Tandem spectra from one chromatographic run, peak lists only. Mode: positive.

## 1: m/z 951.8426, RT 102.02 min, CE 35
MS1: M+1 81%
# STRONG
935.8771
# WEAK
430.9567, 448.8542, 653.5341, 655.6739, 669.9412, 682.9122, 697.5668, 701.3961, 755.5147, 789.6041, 869.8970, 893.7847, 933.5352, 935.0445

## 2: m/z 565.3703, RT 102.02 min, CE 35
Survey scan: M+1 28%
# STRONG
253.0870, 547.5443
# WEAK
225.2525, 237.1383, 254.1973, 267.1284, 293.1628, 294.8787, 311.2058, 505.4747, 519.5694, 546.5725, 548.5026

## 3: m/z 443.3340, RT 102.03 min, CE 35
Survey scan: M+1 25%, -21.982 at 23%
# STRONG
261.1560, 424.5126, 425.4204
# WEAK
181.0300, 183.1006, 189.0915, 191.0664, 214.8780, 220.8104, 234.9541, 262.2628, 299.3427, 315.2443, 317.3280, 331.2880, 353.2335, 355.2753, 369.0597, 369.9847, 380.3263, 396.3790, 397.2524, 399.3857, 401.7396, 407.3616, 414.4585, 415.2701, 426.4113

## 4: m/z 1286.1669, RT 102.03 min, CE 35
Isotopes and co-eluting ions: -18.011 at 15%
# STRONG
551.6400, 848.8408, 873.6217, 1089.7661, 1092.6227, 1166.1841, 1170.3748, 1201.8668, 1226.4655, 1241.9548, 1269.2996, 1269.9287, 1271.7109
# WEAK
383.3341, 627.0625, 704.3840, 748.5258, 901.7527, 905.6195, 1076.2552, 1110.0601, 1216.7362, 1227.6531, 1266.3159, 1268.3561

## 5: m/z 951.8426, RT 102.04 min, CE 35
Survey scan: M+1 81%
# STRONG
935.8743, 936.8877
# WEAK
431.1142, 447.1779, 449.3142, 697.6159, 701.4741, 933.6189

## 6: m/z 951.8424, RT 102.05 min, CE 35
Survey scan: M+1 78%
# STRONG
935.8547
# WEAK
431.1786, 433.1939, 447.0114, 449.2745, 518.3797, 644.1152, 695.7065, 697.7042, 701.5600, 851.2016, 883.9833, 894.1153, 906.8950, 933.0154, 933.7275, 934.9230, 936.4926

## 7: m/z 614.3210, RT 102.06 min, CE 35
# STRONG
595.5436, 596.4874, 597.3782
# WEAK
228.0691, 293.2914, 327.3807, 337.3498, 355.9625, 361.3299, 369.3138, 403.3521, 409.3142, 415.3394, 485.4487, 498.5132, 502.7374, 522.4503, 523.4212, 525.1769, 550.3121, 551.9767, 555.1088, 557.3936, 567.6430, 568.5027, 577.6055, 581.8693, 585.4417

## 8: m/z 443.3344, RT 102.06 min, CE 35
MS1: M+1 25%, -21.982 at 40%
# STRONG
261.2022, 424.7030, 425.4080
# WEAK
132.9339, 143.9972, 191.0294, 197.0658, 207.1792, 271.2134, 299.0461, 301.2676, 313.3347, 314.7536, 327.3090, 331.2249, 355.2320, 358.8230, 372.3909, 379.2731, 385.4701, 393.3580, 396.8437, 398.4398, 406.4565, 407.2401, 411.3368, 422.7993, 426.4130

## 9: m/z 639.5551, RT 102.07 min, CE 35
# STRONG
282.2914, 369.2122, 371.4008, 389.2620, 406.8585, 594.6971, 611.5351, 621.4372, 622.5318
# WEAK
200.9490, 204.9593, 219.0105, 247.1503, 248.9812, 253.1328, 283.3331, 312.3809, 313.1625, 359.2964, 374.2565, 387.2086, 388.2180, 390.3094, 407.8547, 553.3631, 593.4282, 612.6434, 623.4886

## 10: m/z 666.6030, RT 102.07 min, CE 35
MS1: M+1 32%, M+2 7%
# STRONG
389.2299, 622.9819, 623.7746, 626.6633, 649.7476, 650.7704
# WEAK
249.0960, 312.3772, 337.1531, 340.3639, 369.3539, 371.4585, 407.0912, 416.3583, 424.2831, 434.0521, 469.5274, 472.7509, 495.3783, 582.1104, 597.5761, 608.4099, 611.4372, 612.3006, 624.6121, 633.1443, 639.6392, 651.8717

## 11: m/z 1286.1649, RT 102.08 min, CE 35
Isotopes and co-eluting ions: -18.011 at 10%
# STRONG
586.8184, 589.8583, 760.5010, 1008.1733, 1091.7080, 1112.6310, 1115.6248, 1224.3048, 1225.6390, 1227.1511, 1232.2825, 1255.1875, 1259.2986, 1268.8756, 1269.6962
# WEAK
717.8369, 765.3898, 1006.0022, 1009.0375, 1027.6929, 1070.5212, 1106.1764, 1241.1443

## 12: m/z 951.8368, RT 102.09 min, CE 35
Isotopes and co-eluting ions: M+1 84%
# STRONG
935.9297
# WEAK
404.7339, 429.1018, 431.1424, 433.1381, 449.3718, 517.3394, 523.4031, 694.6094, 697.6577, 698.5413, 701.5117, 741.5566, 781.6451, 803.7071, 891.3287, 896.8056, 915.9221, 932.9768, 933.9451

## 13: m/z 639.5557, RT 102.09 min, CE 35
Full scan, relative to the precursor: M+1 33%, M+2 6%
# STRONG
282.2589, 371.3995, 389.2565, 406.9802, 594.6837, 611.6048, 621.5062, 622.5051
# WEAK
205.0582, 219.0970, 247.3027, 249.3156, 255.1893, 265.1974, 283.3039, 369.3646, 370.6727, 372.3600, 373.4109, 387.2745, 388.2194, 390.3578, 406.2658, 408.1135, 577.2402, 584.4068, 612.6142, 623.2062

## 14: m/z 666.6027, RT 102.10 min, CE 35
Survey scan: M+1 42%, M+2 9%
# STRONG
312.3700, 623.6266, 640.1415, 649.6729, 650.7402
# WEAK
283.2118, 311.3347, 387.1696, 398.2827, 411.1220, 413.7012, 415.7567, 416.4039, 417.3882, 481.5671, 507.6108, 565.7651, 593.5811, 605.4240, 613.5170, 621.6104, 622.7914, 625.4922, 626.5794, 631.7889, 632.9432, 644.0687, 651.6008

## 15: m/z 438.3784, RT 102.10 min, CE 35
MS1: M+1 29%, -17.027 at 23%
# STRONG
421.1004
# WEAK
239.1780, 389.1821, 419.4964

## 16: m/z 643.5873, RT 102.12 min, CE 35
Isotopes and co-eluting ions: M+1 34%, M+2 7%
# STRONG
432.9910, 596.8348, 624.8021, 625.5869
# WEAK
265.1763, 271.2396, 281.2784, 282.2407, 284.3049, 287.2631, 301.1492, 374.4091, 389.3305, 390.1848, 392.1887, 415.3522, 455.8115, 553.2510, 555.4918, 557.4689, 559.4002, 561.0280, 585.7571, 597.7560, 607.6275, 611.1729, 615.5205, 626.5868

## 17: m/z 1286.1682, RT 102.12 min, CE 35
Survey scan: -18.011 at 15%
# STRONG
611.7776, 876.8140, 983.0952, 1033.6702, 1129.9088, 1251.2378, 1268.8815
# WEAK
697.6844, 806.1598, 830.8151, 953.9834, 1069.3447, 1083.8704, 1131.8475, 1154.0592, 1227.9521, 1241.0715, 1272.4060

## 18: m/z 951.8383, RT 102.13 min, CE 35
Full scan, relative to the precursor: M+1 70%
# STRONG
936.9390
# WEAK
431.0851, 432.2950, 433.1139, 684.1392, 697.5413, 698.6203, 702.4766, 934.8522, 936.1384, 937.9529

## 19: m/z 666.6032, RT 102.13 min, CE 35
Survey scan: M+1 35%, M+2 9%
# STRONG
389.2914, 441.6895, 463.3834, 623.0332, 623.7618, 625.3215, 627.8810, 632.8157, 649.7446, 650.6802, 651.4921
# WEAK
341.0954, 388.3787, 402.3593, 415.2300, 442.3196, 554.3456, 594.5894, 608.8738, 611.0730, 612.3616, 613.5231, 622.1833, 626.3625, 636.7582, 640.0425, 652.6978, 653.4141

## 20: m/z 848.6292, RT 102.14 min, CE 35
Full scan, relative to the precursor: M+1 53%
# STRONG
635.3817
# WEAK
264.9085, 309.2765, 323.1902, 353.2643, 441.2219, 507.4319, 527.2190, 531.5634, 537.1694, 591.2822, 599.6166, 609.5081, 643.3309, 647.8154, 698.0428, 699.4796, 758.7922, 762.0132, 774.1082, 787.6666, 788.8223, 789.7841, 811.9723, 816.6402, 829.7941, 830.9389, 831.8083

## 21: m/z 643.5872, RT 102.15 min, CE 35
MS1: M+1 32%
# STRONG
283.3344, 596.6990, 624.8297, 625.5859
# WEAK
253.1933, 265.0994, 282.2485, 301.1260, 317.2746, 383.2964, 389.7928, 391.2026, 392.4013, 409.0515, 410.0770, 433.3885, 555.6223, 567.4290, 579.7424, 584.9052, 585.5905, 597.3355, 598.2825, 599.5379, 612.3321, 614.0364, 615.6328, 626.6043

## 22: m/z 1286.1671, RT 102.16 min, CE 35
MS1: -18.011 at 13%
# STRONG
824.4628, 860.0706, 896.4282, 1095.2186, 1103.0508, 1230.3407, 1241.6945, 1258.3245, 1268.8398
# WEAK
447.3740, 510.3932, 621.3614, 703.9418, 918.0343, 948.4182, 1214.8525, 1226.2661, 1228.0938

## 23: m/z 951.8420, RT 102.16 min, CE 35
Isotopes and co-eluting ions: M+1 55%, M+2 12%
# STRONG
936.9042, 938.0400
# WEAK
431.1156, 432.1610, 433.0460, 446.8507, 448.7743, 450.0882, 653.7631, 684.2651, 698.0051, 698.7976, 701.6140, 702.4299, 728.3672, 934.7985, 936.1821

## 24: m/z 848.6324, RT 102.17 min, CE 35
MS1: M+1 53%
# STRONG
635.2902, 831.4739
# WEAK
309.1642, 311.3122, 326.8982, 351.3135, 352.7971, 353.4029, 397.1248, 503.3458, 547.4401, 583.2003, 591.3129, 605.6027, 617.2260, 631.6625, 738.0664, 773.5904, 775.6592, 784.9202, 787.0388, 789.9421, 798.9227, 801.3458, 803.0473, 824.7570, 829.9147, 830.8649

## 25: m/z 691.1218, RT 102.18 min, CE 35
# STRONG
630.8916, 645.6093, 647.8463, 672.6287, 673.5770
# WEAK
249.2255, 333.2938, 368.8870, 416.3265, 439.4904, 463.4149, 485.5607, 510.2700, 533.4401, 546.7962, 559.4790, 569.2206, 579.1032, 585.7518, 615.5241, 616.4219, 625.5159, 628.5380, 633.7849, 634.9001, 639.2499, 643.2809, 654.7205

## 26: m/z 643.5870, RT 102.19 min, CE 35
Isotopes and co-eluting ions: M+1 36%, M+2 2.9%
# STRONG
282.2852, 596.6494, 624.7665, 625.6440
# WEAK
253.1262, 312.2259, 331.1762, 372.2830, 374.1154, 375.1180, 392.4491, 407.2413, 408.3865, 409.6950, 415.3199, 429.3027, 433.2421, 490.8166, 555.4578, 569.2747, 585.6164, 586.7609, 594.4747, 597.4785, 607.3983, 608.4214, 614.6823, 626.5977

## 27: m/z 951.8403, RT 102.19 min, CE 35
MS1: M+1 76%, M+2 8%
# STRONG
936.8604
# WEAK
431.1045, 432.1643, 433.3209, 449.1481, 653.7697, 683.7240, 698.7597, 701.7289, 702.5192, 895.6600, 934.7343, 938.0213

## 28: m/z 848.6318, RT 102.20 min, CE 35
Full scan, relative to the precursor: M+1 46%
# STRONG
635.3033, 830.0585, 831.1511
# WEAK
265.1292, 309.0482, 327.0962, 397.1430, 441.0512, 505.3622, 518.8425, 529.2745, 535.7728, 547.5096, 567.8409, 573.8273, 588.5018, 591.2676, 593.2798, 596.5643, 615.7554, 673.8911, 731.6200, 759.0854, 785.0353, 785.8895, 788.7908, 803.7466, 831.9520

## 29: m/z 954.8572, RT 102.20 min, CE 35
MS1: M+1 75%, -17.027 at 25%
# STRONG
937.8784
# WEAK
431.1851, 432.1915, 433.2712, 435.4470, 453.2427, 549.1424, 572.1339, 608.9405, 621.5004, 624.9235, 641.6035, 655.8086, 685.5922, 699.5624, 702.8784, 703.6715, 773.9031, 839.7424, 853.6814, 893.6849, 896.0161, 908.8030, 918.9500, 931.1838, 935.7791, 937.0494, 938.9030

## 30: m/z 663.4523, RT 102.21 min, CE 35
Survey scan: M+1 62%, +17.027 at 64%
# STRONG
551.2945, 552.4341, 607.4094, 608.4286
# WEAK
355.7002, 469.7061, 495.1420, 496.3881, 498.4810, 517.5219, 605.5435, 619.5893, 645.6768, 646.5720

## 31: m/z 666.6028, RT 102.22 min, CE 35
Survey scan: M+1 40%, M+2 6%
# STRONG
610.3785, 647.7625, 648.6213
# WEAK
343.2224, 358.3287, 396.2095, 400.4863, 413.1389, 442.2374, 453.3851, 460.2941, 494.7347, 497.7611, 507.5601, 551.6353, 552.3672, 554.4084, 588.3621, 594.7083, 604.6132, 609.4589, 621.7100, 622.4706, 629.8329, 630.6996, 634.2579, 638.6756, 649.6117

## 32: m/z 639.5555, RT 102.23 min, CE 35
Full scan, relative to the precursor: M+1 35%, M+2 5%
# STRONG
371.2917, 389.4813, 611.5060, 621.4435
# WEAK
187.0585, 205.1796, 249.1096, 253.1823, 255.0208, 283.2583, 341.2469, 369.3387, 373.2534, 387.3200, 388.8740, 406.3898, 407.1476, 429.4938, 553.5969, 563.2512, 575.4964, 581.5291, 589.4197, 593.1488, 603.6503, 607.2278, 620.4484, 622.3760

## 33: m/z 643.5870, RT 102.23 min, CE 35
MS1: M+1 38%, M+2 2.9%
# STRONG
625.4996, 626.5137, 627.5262
# WEAK
221.0567, 283.1197, 287.3365, 327.0317, 327.6998, 332.2711, 335.2865, 365.1404, 391.2231, 392.3598, 396.3486, 411.2496, 447.4061, 459.2542, 491.2848, 504.5297, 512.9217, 555.7657, 561.9584, 581.1787, 584.7181, 585.5191, 597.7087, 608.7104, 628.6032

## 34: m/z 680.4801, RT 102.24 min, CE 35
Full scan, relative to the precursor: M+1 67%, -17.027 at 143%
# STRONG
309.3119, 621.7729, 661.4266, 662.5213
# WEAK
267.1442, 268.0709, 274.0402, 311.3377, 347.2710, 368.3907, 444.5289, 450.3214, 466.9732, 477.3117, 490.8047, 538.5353, 568.5944, 602.5273, 605.9594, 617.6494, 618.3923, 622.9320, 624.1840, 634.4388, 635.4103, 639.9907, 648.9028, 651.8094

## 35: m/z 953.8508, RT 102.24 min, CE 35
# STRONG
937.9263
# WEAK
431.8996, 433.3301, 451.2766, 633.5534, 653.8115, 684.3047, 698.7424, 699.6493, 702.3614, 703.5493, 772.8707, 893.9622, 894.8621, 909.9241, 912.5396, 935.6490, 936.3467, 937.1360, 939.0430

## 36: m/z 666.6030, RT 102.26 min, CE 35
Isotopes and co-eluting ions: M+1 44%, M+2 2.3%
# STRONG
647.8191, 648.8211, 649.4743
# WEAK
264.1910, 335.9840, 338.4049, 353.1838, 379.6974, 383.4282, 422.3847, 434.2011, 459.3523, 477.2601, 501.2244, 520.6288, 535.3799, 553.3351, 554.6968, 561.2514, 567.6334, 582.7709, 586.0333, 597.7799, 602.3299, 608.1910, 609.4792, 610.4553, 634.6293

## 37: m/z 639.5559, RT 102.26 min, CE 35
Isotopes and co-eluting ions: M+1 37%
# STRONG
371.2780, 389.2347, 406.8252, 611.5290, 621.5204
# WEAK
191.2335, 204.9693, 215.0287, 249.2939, 253.1746, 283.3001, 309.3856, 369.2657, 373.2109, 387.2285, 390.8984, 429.9230, 464.7665, 581.4280, 583.0258, 592.3692, 593.0695, 594.5536, 603.5749, 607.5084, 608.5204, 620.7142, 622.3288

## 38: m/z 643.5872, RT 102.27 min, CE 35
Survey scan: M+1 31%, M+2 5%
# STRONG
625.6200, 626.6441, 627.4832
# WEAK
237.2836, 257.1367, 282.9886, 308.9946, 327.3156, 331.3080, 347.1901, 363.2479, 379.2006, 410.9672, 455.4890, 459.2563, 523.1793, 529.6201, 544.8942, 555.5157, 585.7950, 586.9738, 594.1979, 597.8286, 598.4677, 599.5856, 608.4362, 609.4073, 613.0735

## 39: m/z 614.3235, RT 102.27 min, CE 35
# STRONG
567.5461, 568.4630, 595.4993, 596.4842
# WEAK
271.0363, 272.1086, 282.0579, 283.1242, 295.3081, 361.1788, 367.2517, 369.3139, 415.3846, 441.2827, 479.5303, 514.5074, 546.7381, 550.4310, 553.4342, 554.7291, 555.4117, 557.7021, 564.3499, 569.3760, 578.9684, 579.7099, 583.1723, 597.5083

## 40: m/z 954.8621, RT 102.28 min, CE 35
# STRONG
937.3423, 937.9977
# WEAK
431.0819, 433.1981, 451.2318, 505.5295, 593.3736, 601.2654, 654.8098, 685.6892, 686.4844, 698.8035, 699.7465, 703.3331, 742.3641, 782.9016, 853.9128, 895.2154, 895.9246, 896.6818, 897.6199, 908.2075, 909.3815, 910.1866, 919.2825, 926.6650, 935.9849, 939.1074

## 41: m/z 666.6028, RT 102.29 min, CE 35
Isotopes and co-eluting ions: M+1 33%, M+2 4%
# STRONG
610.0518, 647.6872, 648.7305
# WEAK
229.1260, 322.6655, 451.3963, 460.7142, 473.4391, 481.5472, 497.5772, 506.3446, 520.7097, 554.1006, 560.9131, 565.6340, 572.8005, 591.3464, 607.2977, 610.7466, 620.3225, 624.5706, 630.8129, 637.9097, 649.5945, 650.2147, 651.1183, 662.0952, 664.2781

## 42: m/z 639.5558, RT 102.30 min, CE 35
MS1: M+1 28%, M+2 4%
# STRONG
371.3220, 389.2399, 407.0678, 611.5832, 620.8306, 621.6057
# WEAK
201.0397, 203.1025, 249.1624, 253.1318, 313.0539, 361.2184, 369.2729, 387.3456, 406.4496, 411.4626, 412.2524, 429.4537, 430.2287, 437.2939, 553.6482, 563.1014, 575.3491, 593.2248, 603.5007, 607.2245, 608.4561, 622.5881

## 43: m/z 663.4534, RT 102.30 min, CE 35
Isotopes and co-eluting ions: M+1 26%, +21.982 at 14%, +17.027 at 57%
# STRONG
551.3339, 607.3337
# WEAK
495.4070, 603.6561, 617.5390, 644.6578, 645.5494

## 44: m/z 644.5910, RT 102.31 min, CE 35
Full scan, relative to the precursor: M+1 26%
# STRONG
597.7086, 625.4668, 626.6040, 627.5718
# WEAK
313.1019, 327.2973, 348.2678, 371.3794, 373.3104, 389.7186, 447.0070, 447.8237, 456.3702, 459.3450, 495.6744, 514.0020, 523.2833, 527.3922, 529.7748, 556.8693, 559.4075, 563.3448, 584.3295, 585.5248, 598.7223, 599.5388, 608.0267, 609.1158

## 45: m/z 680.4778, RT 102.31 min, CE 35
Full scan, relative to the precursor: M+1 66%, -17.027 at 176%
# STRONG
644.5289, 661.5914, 662.4346
# WEAK
195.0003, 401.3894, 414.3693, 422.9684, 425.0481, 428.1528, 505.3725, 508.5229, 534.8721, 547.3740, 553.3398, 563.4155, 567.4775, 569.4608, 601.7995, 605.8985, 619.7741, 620.6702, 621.9271, 624.4510, 634.4518, 645.9012, 651.9211, 663.0665, 665.2145

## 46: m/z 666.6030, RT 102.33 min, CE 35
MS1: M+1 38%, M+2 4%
# STRONG
648.6660, 649.6126
# WEAK
280.0626, 311.3028, 319.3138, 325.2544, 380.1276, 387.0129, 389.4212, 401.0270, 407.4589, 481.4174, 495.1495, 507.1823, 542.1925, 578.9276, 595.8250, 605.4260, 607.6407, 608.6492, 609.7386, 611.5552, 621.1306, 623.9301, 631.8013, 638.9520, 640.3284, 650.4832

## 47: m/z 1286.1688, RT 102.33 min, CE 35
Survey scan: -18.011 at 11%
# STRONG
645.6844, 751.8517, 854.0526, 955.4183, 956.0209, 957.9092, 1033.5093, 1227.1060, 1265.8558, 1268.4089
# WEAK
1031.3210, 1143.5208, 1205.7795, 1207.9470, 1210.3616, 1211.2463, 1228.4387, 1241.5979, 1243.6965

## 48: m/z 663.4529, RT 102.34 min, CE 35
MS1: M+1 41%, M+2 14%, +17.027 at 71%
# STRONG
551.3450, 606.8969, 607.5164
# WEAK
495.3649, 550.7104, 605.3785, 644.6959, 645.7459

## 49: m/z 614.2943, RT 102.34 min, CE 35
# STRONG
567.4445, 595.4941, 596.5084
# WEAK
219.0419, 267.1823, 307.3723, 329.3806, 331.0297, 415.3015, 423.4957, 441.2272, 443.4390, 509.7084, 520.6241, 537.7360, 539.4709, 540.5764, 553.4853, 555.5101, 557.6646, 564.5033, 568.3904, 569.4200, 571.4852, 577.8636, 578.5314, 583.5180, 597.4705

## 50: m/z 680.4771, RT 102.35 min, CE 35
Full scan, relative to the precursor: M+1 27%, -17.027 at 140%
# STRONG
661.5939, 662.6176
# WEAK
278.9095, 301.2814, 315.0492, 340.7507, 387.3882, 396.1786, 399.3010, 449.4241, 465.1511, 469.5332, 483.4705, 495.6013, 525.6807, 535.2336, 543.2474, 549.9808, 564.7015, 606.4118, 620.7966, 621.5588, 623.2575, 624.2372, 634.1143, 646.6518, 649.9912, 651.4639

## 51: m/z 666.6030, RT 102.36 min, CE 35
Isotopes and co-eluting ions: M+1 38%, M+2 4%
# STRONG
648.8210, 649.6668
# WEAK
333.1967, 336.4126, 339.0275, 371.8002, 396.9980, 415.0147, 421.3568, 460.4160, 461.7702, 496.9678, 509.8929, 535.0992, 539.5283, 565.7361, 567.4665, 602.8424, 606.3921, 609.2220, 610.3477, 621.2220, 631.6295, 632.3968, 639.8846, 642.3367, 646.0555, 650.6066

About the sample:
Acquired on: LTQ-FT (Thermo Fisher Scientific)
This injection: blank or medium control
Data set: LC-MS analysis of parsley
